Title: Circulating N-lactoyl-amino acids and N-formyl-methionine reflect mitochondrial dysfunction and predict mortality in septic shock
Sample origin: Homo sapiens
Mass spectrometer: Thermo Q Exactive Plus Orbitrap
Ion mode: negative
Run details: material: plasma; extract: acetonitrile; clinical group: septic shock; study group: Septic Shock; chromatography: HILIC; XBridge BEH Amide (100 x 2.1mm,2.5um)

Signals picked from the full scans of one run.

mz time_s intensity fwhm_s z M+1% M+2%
101.011 377 9.2e4 5 - - -
347.003 379 4.6e5 7 - - -
87.009 379 4.6e5 20 - - -
117.019 379 3.0e5 11 - - -
118.051 379 2.5e5 5 - - -
131.083 379 2.1e5 7 - - -
121.044 379 2.0e5 6 - - -
348.998 379 1.6e5 6 - - -
663.047 379 1.5e5 6 - - -
112.986 379 1.4e5 13 - - -
687.008 379 9.8e4 9 - - -
93.046 379 7.6e4 13 - - -
769.011 379 6.6e4 7 - - -
644.998 379 6.4e4 9 - - -
192.023 379 5.5e4 13 - - -
581.044 380 6.1e5 6 1 37 14
166.983 380 3.8e5 8 - - -
135.027 380 3.4e5 8 - - -
457.030 380 2.7e5 5 1 25 -
160.061 380 1.9e5 7 - - -
128.035 380 1.7e5 8 - - -
293.176 380 1.4e5 7 - - -
131.035 380 1.2e5 17 - - -
175.072 380 1.2e5 5 - - -
253.032 380 1.0e5 5 - - -
256.055 380 8.8e4 5 - - -
227.005 380 8.4e4 14 - - -
163.025 380 8.4e4 23 - - -
152.046 380 6.4e4 13 - - -
110.072 380 5.5e4 11 - - -
540.035 380 4.5e4 7 - - -
132.030 381 7.1e5 6 - - -
693.058 381 6.6e5 5 1 54 33
395.055 381 3.9e5 5 - - -
261.073 381 3.9e5 5 - - -
341.999 381 3.7e5 5 - - -
431.022 381 3.5e5 5 1 34 -
190.036 381 3.3e5 5 - - -
166.014 381 3.0e5 5 - - -
310.054 381 3.0e5 4 - - -
351.008 381 2.8e5 5 - - -
117.016 381 2.6e5 7 - - -
247.093 381 2.6e5 9 - - -
115.004 381 2.3e5 8 - - -
78.265 381 2.3e5 5 - - -
201.025 381 2.2e5 8 - - -
122.025 381 2.0e5 6 - - -
733.051 381 1.5e5 5 - - -
203.104 381 1.2e5 6 - - -
153.999 381 1.1e5 4 - - -
145.014 381 1.1e5 12 - - -
203.067 381 1.1e5 5 - - -
102.056 381 1.0e5 7 - - -
112.040 381 8.9e4 4 - - -
110.009 381 8.4e4 5 - - -
174.041 381 7.8e4 5 - - -
177.040 381 7.3e4 5 - - -
92.043 381 6.0e4 6 - - -
269.063 381 5.9e4 7 - - -
189.088 381 5.6e4 8 - - -
515.015 381 5.3e4 5 - - -
124.040 381 5.1e4 22 - - -
283.029 381 4.9e4 5 - - -
110.036 381 3.8e4 12 - - -
147.030 382 5.5e5 16 - - -
120.038 382 4.9e4 22 - - -
117.067 382 3.7e4 12 - - -
130.051 383 4.7e4 18 - - -
123.056 383 3.3e4 23 - - -
100.986 384 9.0e5 19 - - -
114.933 384 2.1e5 4 - - -
193.035 384 1.7e5 11 - - -
396.114 384 1.5e5 5 - - -
134.919 384 1.3e5 6 - - -
216.922 384 1.3e5 4 - - -
155.046 384 1.2e5 10 - - -
127.948 384 8.4e4 5 - - -
99.003 384 4.6e4 11 - - -
138.999 384 4.2e4 10 - - -
84.029 384 3.7e4 16 - - -
94.030 384 3.5e4 8 - - -
242.985 384 3.4e4 16 - - -
141.074 386 2.5e5 6 - - -
270.942 386 2.0e5 10 - - -
126.905 386 1.4e5 16 - - -
532.982 386 1.1e5 7 - - -
157.123 386 8.8e4 22 - - -
103.004 386 7.8e4 22 - - -
228.932 386 5.3e4 7 - - -
136.991 386 4.3e4 17 - - -
134.047 386 4.3e4 22 - - -
646.877 386 3.8e4 6 - - -
564.874 386 3.4e4 5 - - -
411.991 386 3.3e4 6 - - -
384.951 386 3.2e4 7 - - -
233.078 387 6.1e5 6 1 9 -
215.067 387 4.5e5 7 1 6 -
508.218 387 2.3e5 8 - - -
91.030 387 2.2e5 7 - - -
352.945 387 2.0e5 9 - - -
